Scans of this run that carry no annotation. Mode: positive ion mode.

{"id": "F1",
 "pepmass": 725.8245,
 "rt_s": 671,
 "mz_array": [123.0422, 137.0569, 181.0821, 195.0984, 197.0781, 209.0775, 211.0943, 237.1078, 255.1206, 329.1543, 380.2445, 409.2651, 438.2846, 467.3072, 496.3264, 525.3483, 679.4537, 685.4307, 686.4325, 706.1413, 706.4759, 725.8248],
 "intensity_array": [2, 2, 2, 2, 3, 2, 2, 1, 3, 2, 1, 2, 3, 2, 2, 2, 2, 9, 4, 2, 1, 100]}

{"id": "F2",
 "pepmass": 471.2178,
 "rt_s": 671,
 "mz_array": [121.0610, 123.0410, 137.0558, 138.0638, 177.0879, 179.1021, 181.0831, 183.0617, 193.0820, 195.0979, 197.0789, 209.0774, 223.0956, 237.1103, 251.1246, 255.1182, 267.1167, 281.1317, 283.1137, 325.1604, 469.2756, 471.2192],
 "intensity_array": [25, 100, 36, 17, 29, 20, 53, 28, 27, 21, 39, 73, 21, 28, 18, 33, 31, 17, 24, 19, 19, 19]}

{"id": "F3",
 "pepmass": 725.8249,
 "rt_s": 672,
 "mz_array": [117.0903, 123.0409, 197.0775, 255.1220, 329.1576, 380.2423, 389.2484, 409.2645, 438.2858, 438.7872, 447.2912, 467.3069, 496.3275, 496.8285, 505.3326, 525.3489, 554.3666, 621.4136, 679.4553, 685.4313, 686.4344, 725.8245],
 "intensity_array": [1, 2, 1, 1, 1, 1, 2, 2, 3, 1, 2, 2, 2, 2, 2, 1, 1, 1, 1, 4, 2, 100]}

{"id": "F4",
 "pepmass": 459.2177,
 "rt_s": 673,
 "mz_array": [123.0412, 125.0205, 137.0578, 138.0629, 165.0523, 179.0670, 181.0827, 183.0611, 193.0848, 197.0779, 211.0936, 223.0938, 237.1087, 251.1230, 253.1030, 255.1198, 269.1350, 311.1452, 325.1567, 329.1569, 457.2359, 457.3370],
 "intensity_array": [94, 18, 57, 25, 20, 30, 48, 45, 23, 47, 20, 22, 21, 20, 21, 100, 36, 21, 20, 18, 23, 37]}

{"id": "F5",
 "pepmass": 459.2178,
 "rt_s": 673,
 "mz_array": [121.0630, 123.0412, 137.0567, 138.0640, 165.0505, 179.0638, 181.0838, 183.0614, 193.0845, 195.0988, 197.0779, 209.0777, 221.1138, 223.0928, 237.1077, 253.1024, 253.1398, 255.1198, 269.1355, 457.2359, 457.3358, 459.2197],
 "intensity_array": [15, 100, 40, 24, 21, 17, 46, 32, 14, 20, 56, 21, 14, 19, 28, 15, 19, 62, 36, 22, 23, 14]}

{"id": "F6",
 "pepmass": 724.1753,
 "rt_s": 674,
 "mz_array": [117.0903, 123.0422, 313.1983, 380.2447, 389.2512, 409.2640, 438.2825, 438.7879, 447.2924, 467.3049, 467.8073, 496.3261, 496.8276, 505.3307, 525.3466, 525.8503, 554.3647, 563.3729, 583.3887, 621.4141, 679.4582, 685.4335],
 "intensity_array": [52, 48, 39, 49, 68, 84, 84, 50, 63, 100, 41, 65, 41, 41, 48, 40, 42, 47, 33, 41, 54, 95]}

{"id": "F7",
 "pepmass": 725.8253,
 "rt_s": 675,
 "mz_array": [123.0413, 380.2441, 389.2517, 409.2645, 409.7677, 438.2866, 438.7887, 447.2907, 467.3064, 467.8061, 496.3255, 496.8291, 505.3297, 525.3477, 525.8491, 554.3701, 554.8675, 563.3767, 621.4138, 679.4564, 685.4318, 725.8248],
 "intensity_array": [1, 1, 1, 2, 1, 3, 1, 2, 3, 1, 2, 1, 1, 1, 1, 1, 1, 1, 1, 2, 2, 100]}

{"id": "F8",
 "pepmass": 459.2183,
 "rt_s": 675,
 "mz_array": [121.0612, 123.0418, 137.0575, 165.0500, 179.0657, 181.0826, 183.0621, 193.0854, 195.0968, 197.0761, 209.0761, 221.1146, 237.1077, 251.1234, 253.1030, 253.1436, 255.1201, 269.1299, 329.1526, 457.2447, 457.3391, 459.2173],
 "intensity_array": [19, 100, 44, 24, 33, 59, 33, 28, 28, 45, 19, 18, 29, 29, 18, 21, 64, 21, 20, 25, 30, 19]}

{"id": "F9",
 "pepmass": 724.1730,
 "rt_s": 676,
 "mz_array": [117.0903, 175.1332, 380.2428, 389.2518, 409.2652, 409.7665, 438.2861, 438.7891, 447.2901, 467.3065, 467.8087, 496.3264, 496.8283, 505.3311, 525.3466, 554.3678, 554.8673, 563.3734, 583.3875, 621.4176, 679.4597, 685.4299],
 "intensity_array": [34, 40, 48, 48, 83, 35, 100, 44, 59, 85, 46, 85, 46, 55, 56, 58, 30, 39, 31, 51, 57, 80]}

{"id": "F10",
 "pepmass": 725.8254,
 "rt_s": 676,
 "mz_array": [175.1323, 351.2201, 380.2418, 389.2503, 409.2644, 409.7674, 438.2864, 438.7860, 447.2908, 467.3048, 467.8064, 496.3270, 496.8293, 505.3310, 525.3477, 525.8466, 554.3671, 563.3738, 621.4132, 679.4550, 685.4326, 725.8252],
 "intensity_array": [1, 1, 1, 1, 2, 1, 3, 1, 2, 2, 1, 2, 1, 1, 2, 1, 1, 1, 1, 2, 2, 100]}

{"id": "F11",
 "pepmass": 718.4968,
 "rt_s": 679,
 "mz_array": [117.0911, 123.0416, 175.1320, 197.0779, 329.1554, 351.2231, 380.2449, 389.2525, 409.2640, 438.2856, 438.7883, 447.2907, 467.3059, 467.8054, 496.3266, 496.8258, 505.3316, 525.3466, 554.3631, 563.3741, 621.4111, 679.4562],
 "intensity_array": [61, 38, 42, 45, 41, 35, 63, 51, 68, 97, 46, 63, 100, 53, 62, 38, 49, 42, 42, 36, 35, 41]}

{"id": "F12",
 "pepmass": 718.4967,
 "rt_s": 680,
 "mz_array": [117.0914, 123.0416, 137.0577, 197.0760, 209.0775, 237.1085, 255.1204, 329.1574, 380.2430, 389.2466, 409.2646, 438.2842, 447.2919, 467.3069, 467.8059, 496.3261, 505.3319, 525.3472, 554.3667, 563.3700, 621.4125, 679.4550],
 "intensity_array": [40, 65, 36, 43, 37, 38, 38, 44, 56, 69, 100, 87, 72, 81, 47, 81, 54, 80, 42, 35, 40, 43]}

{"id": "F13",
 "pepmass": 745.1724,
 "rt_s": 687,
 "mz_array": [123.0404, 137.0562, 181.0819, 197.0765, 329.1550, 341.1551, 385.1793, 387.1971, 389.2477, 409.2631, 438.2847, 447.2912, 467.3050, 496.3310, 505.3319, 525.3463, 525.8461, 554.3673, 679.4553, 737.4963, 743.6128, 745.1732],
 "intensity_array": [2, 2, 2, 2, 2, 1, 2, 1, 1, 2, 2, 1, 2, 2, 1, 2, 1, 2, 2, 2, 1, 100]}

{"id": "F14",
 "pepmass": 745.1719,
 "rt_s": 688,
 "mz_array": [117.0906, 123.0419, 137.0565, 186.1236, 197.0773, 211.0933, 237.1080, 255.1194, 329.1550, 380.2441, 409.2616, 438.2849, 447.2920, 467.3073, 496.3271, 525.3473, 554.3685, 563.3735, 583.3878, 679.4543, 737.4995, 745.1708],
 "intensity_array": [1, 2, 1, 1, 2, 1, 1, 2, 1, 1, 2, 2, 2, 2, 2, 2, 1, 1, 1, 1, 2, 100]}

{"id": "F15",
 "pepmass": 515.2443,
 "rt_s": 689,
 "mz_array": [123.0412, 137.0575, 179.0651, 181.0832, 183.0615, 193.0827, 195.0986, 197.0789, 209.0788, 211.0917, 223.0902, 235.1276, 237.1095, 251.1233, 253.1015, 255.1181, 267.1174, 269.1349, 295.1502, 512.5010, 513.2614, 515.2423],
 "intensity_array": [100, 38, 24, 60, 25, 32, 26, 53, 29, 22, 20, 24, 42, 34, 21, 37, 31, 16, 19, 16, 16, 16]}

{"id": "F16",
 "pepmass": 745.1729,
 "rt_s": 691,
 "mz_array": [117.0907, 123.0416, 255.1198, 351.2218, 380.2451, 389.2486, 409.2639, 438.2850, 438.7851, 447.2913, 467.3064, 467.8069, 496.3285, 505.3322, 525.3475, 554.3676, 563.3728, 583.3898, 621.4150, 679.4553, 737.5019, 745.1725],
 "intensity_array": [1, 1, 1, 1, 1, 1, 2, 3, 1, 1, 2, 1, 1, 1, 1, 1, 1, 1, 1, 1, 1, 100]}

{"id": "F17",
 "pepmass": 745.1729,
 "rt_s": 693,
 "mz_array": [123.0417, 380.2444, 389.2505, 409.2656, 409.7671, 438.2853, 438.7874, 447.2906, 467.3068, 467.8087, 496.3254, 496.8274, 505.3329, 525.3474, 525.8459, 554.3682, 563.3706, 583.3886, 621.4161, 679.4556, 737.4966, 745.1727],
 "intensity_array": [1, 2, 1, 2, 1, 2, 1, 1, 3, 1, 2, 1, 1, 2, 1, 1, 1, 1, 1, 1, 1, 100]}

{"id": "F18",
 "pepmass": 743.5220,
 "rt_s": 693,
 "mz_array": [117.0903, 313.1971, 380.2448, 389.2486, 409.2653, 409.7671, 438.2853, 438.7867, 447.2920, 467.3064, 467.8078, 496.3244, 496.8257, 505.3287, 525.3474, 554.3669, 554.8688, 563.3733, 621.4130, 679.4543, 680.4612, 737.4973],
 "intensity_array": [39, 32, 62, 60, 69, 39, 89, 35, 62, 100, 52, 87, 53, 47, 55, 48, 38, 38, 49, 54, 36, 71]}

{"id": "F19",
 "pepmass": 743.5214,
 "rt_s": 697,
 "mz_array": [117.0902, 123.0418, 237.1093, 380.2457, 380.7482, 389.2487, 409.2666, 438.2865, 438.7889, 447.2897, 467.3065, 467.8038, 496.3286, 505.3339, 525.3474, 525.8470, 554.3655, 563.3753, 583.3915, 621.4213, 679.4586, 737.5026],
 "intensity_array": [51, 42, 46, 59, 37, 53, 94, 93, 38, 62, 100, 43, 80, 42, 55, 44, 52, 40, 47, 56, 42, 53]}

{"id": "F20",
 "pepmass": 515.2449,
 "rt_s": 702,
 "mz_array": [121.0619, 123.0415, 137.0573, 181.0838, 183.0648, 193.0822, 195.0989, 197.0775, 209.0784, 211.0937, 223.0916, 235.1284, 237.1086, 251.1244, 253.1060, 255.1183, 256.2625, 267.1195, 269.1374, 283.1132, 283.2624, 513.2617],
 "intensity_array": [18, 100, 62, 72, 24, 29, 40, 70, 40, 22, 29, 22, 37, 22, 21, 34, 22, 28, 20, 19, 28, 20]}

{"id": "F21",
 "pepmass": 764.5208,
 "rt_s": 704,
 "mz_array": [123.0416, 137.0566, 181.0836, 193.0837, 197.0775, 209.0789, 211.0952, 215.1437, 255.1189, 329.1584, 387.1985, 403.1913, 409.2625, 415.1936, 438.2887, 447.2891, 467.3076, 496.3293, 496.8268, 525.3496, 679.4494, 764.5201],
 "intensity_array": [2, 2, 1, 1, 1, 1, 1, 1, 2, 2, 2, 2, 2, 1, 2, 1, 2, 2, 2, 3, 1, 100]}

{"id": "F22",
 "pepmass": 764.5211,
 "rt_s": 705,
 "mz_array": [123.0415, 137.0568, 181.0824, 197.0775, 209.0798, 237.1111, 255.1202, 311.1463, 329.1594, 385.1856, 409.2634, 438.2853, 438.7867, 447.2877, 467.3066, 496.3243, 505.3334, 525.3470, 554.3708, 563.3721, 737.4985, 764.5202],
 "intensity_array": [1, 2, 1, 2, 1, 1, 1, 1, 1, 1, 2, 2, 1, 1, 2, 2, 2, 1, 1, 1, 1, 100]}

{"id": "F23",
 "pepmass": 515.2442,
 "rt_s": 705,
 "mz_array": [123.0418, 137.0577, 165.0525, 177.0877, 181.0835, 183.0629, 193.0823, 195.1004, 197.0790, 209.0776, 211.0936, 221.1136, 223.0923, 237.1096, 251.1237, 253.1038, 255.1187, 256.2617, 269.1368, 295.1498, 512.5000, 513.2625],
 "intensity_array": [100, 44, 18, 24, 65, 40, 29, 26, 45, 45, 23, 19, 20, 41, 21, 20, 36, 23, 23, 18, 20, 27]}

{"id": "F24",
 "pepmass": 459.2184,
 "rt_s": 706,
 "mz_array": [123.0416, 137.0569, 138.0631, 139.0728, 165.0542, 179.0653, 181.0828, 183.0622, 193.0830, 195.0978, 197.0777, 209.0787, 223.0951, 237.1101, 253.1026, 255.1205, 267.1203, 269.1377, 325.1613, 329.1555, 457.2412, 457.3522],
 "intensity_array": [100, 52, 17, 21, 23, 21, 47, 37, 23, 32, 35, 28, 16, 16, 22, 82, 19, 33, 21, 19, 19, 24]}

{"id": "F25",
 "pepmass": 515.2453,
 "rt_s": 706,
 "mz_array": [121.0622, 123.0414, 137.0573, 177.0861, 181.0826, 193.0822, 195.0987, 197.0778, 209.0766, 211.0930, 221.1143, 223.0943, 237.1111, 251.1228, 255.1199, 267.1184, 269.1335, 271.1140, 283.2669, 311.1471, 325.1596, 513.2606],
 "intensity_array": [17, 100, 34, 19, 45, 33, 20, 45, 44, 30, 15, 24, 42, 27, 43, 37, 18, 17, 17, 23, 24, 28]}

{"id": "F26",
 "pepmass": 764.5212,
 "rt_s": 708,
 "mz_array": [123.0414, 380.2447, 389.2492, 409.2657, 438.2861, 438.7906, 447.2940, 467.3074, 467.8087, 496.3281, 496.8277, 505.3378, 525.3499, 525.8483, 554.3683, 563.3746, 583.3915, 583.8907, 621.4171, 679.4568, 737.4969, 764.5209],
 "intensity_array": [1, 2, 1, 2, 3, 1, 1, 2, 1, 2, 1, 1, 2, 1, 1, 1, 1, 1, 1, 1, 1, 100]}

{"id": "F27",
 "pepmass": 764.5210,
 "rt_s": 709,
 "mz_array": [175.1326, 380.2447, 389.2520, 409.2650, 409.7664, 438.2867, 438.7855, 447.2913, 467.3093, 467.8113, 496.3282, 496.8316, 505.3379, 525.3470, 554.3704, 554.8792, 583.3870, 612.4106, 621.4136, 679.4583, 737.4940, 764.5215],
 "intensity_array": [1, 1, 1, 2, 1, 2, 1, 1, 2, 1, 2, 1, 1, 1, 1, 1, 1, 1, 1, 1, 1, 100]}

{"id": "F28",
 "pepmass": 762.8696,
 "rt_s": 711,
 "mz_array": [181.0833, 186.1237, 197.0785, 255.1191, 380.2429, 389.2502, 409.2632, 438.2862, 438.7917, 447.2884, 467.3060, 496.3286, 496.8297, 505.3326, 525.3480, 525.8489, 554.3704, 563.3766, 583.3853, 621.4123, 679.4582, 737.5017],
 "intensity_array": [34, 42, 44, 39, 58, 47, 79, 89, 45, 51, 100, 79, 64, 41, 80, 51, 42, 34, 47, 45, 61, 62]}

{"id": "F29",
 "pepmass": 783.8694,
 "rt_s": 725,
 "mz_array": [123.0427, 181.0837, 197.0787, 237.1115, 255.1200, 380.2506, 385.1835, 389.2508, 403.1973, 409.2655, 438.2894, 447.2969, 467.3060, 467.8115, 496.3299, 496.8361, 525.3504, 525.8510, 554.3740, 583.3915, 679.4604, 783.8708],
 "intensity_array": [2, 2, 1, 1, 1, 1, 1, 1, 1, 1, 2, 1, 2, 1, 1, 1, 1, 1, 2, 1, 1, 100]}

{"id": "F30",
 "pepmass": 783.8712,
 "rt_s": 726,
 "mz_array": [123.0408, 137.0569, 181.0841, 197.0797, 209.0791, 237.1089, 255.1201, 295.1495, 325.1645, 329.1550, 351.2211, 409.2643, 438.2888, 447.2933, 467.3085, 496.3291, 525.3471, 525.8586, 554.3716, 679.4568, 737.5011, 783.8705],
 "intensity_array": [2, 1, 1, 1, 1, 1, 1, 1, 1, 1, 1, 1, 2, 1, 2, 2, 1, 1, 1, 1, 1, 100]}

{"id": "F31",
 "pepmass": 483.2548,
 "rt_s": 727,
 "mz_array": [121.0615, 123.0416, 137.0577, 177.0901, 179.0683, 181.0842, 193.0833, 195.1004, 197.0788, 209.0784, 221.1160, 223.0960, 235.1292, 237.1096, 251.1266, 277.1430, 293.1368, 295.1526, 351.1796, 481.2373, 481.2754, 483.2547],
 "intensity_array": [29, 100, 44, 41, 31, 82, 35, 29, 29, 59, 33, 48, 34, 63, 30, 37, 33, 39, 40, 33, 42, 49]}

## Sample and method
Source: Mus musculus
MS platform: maXis
Preparation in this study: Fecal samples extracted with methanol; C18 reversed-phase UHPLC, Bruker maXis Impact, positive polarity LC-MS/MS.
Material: feces
Method: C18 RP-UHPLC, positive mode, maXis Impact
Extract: methanol
Data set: SEED Mouse Fecal
Accession: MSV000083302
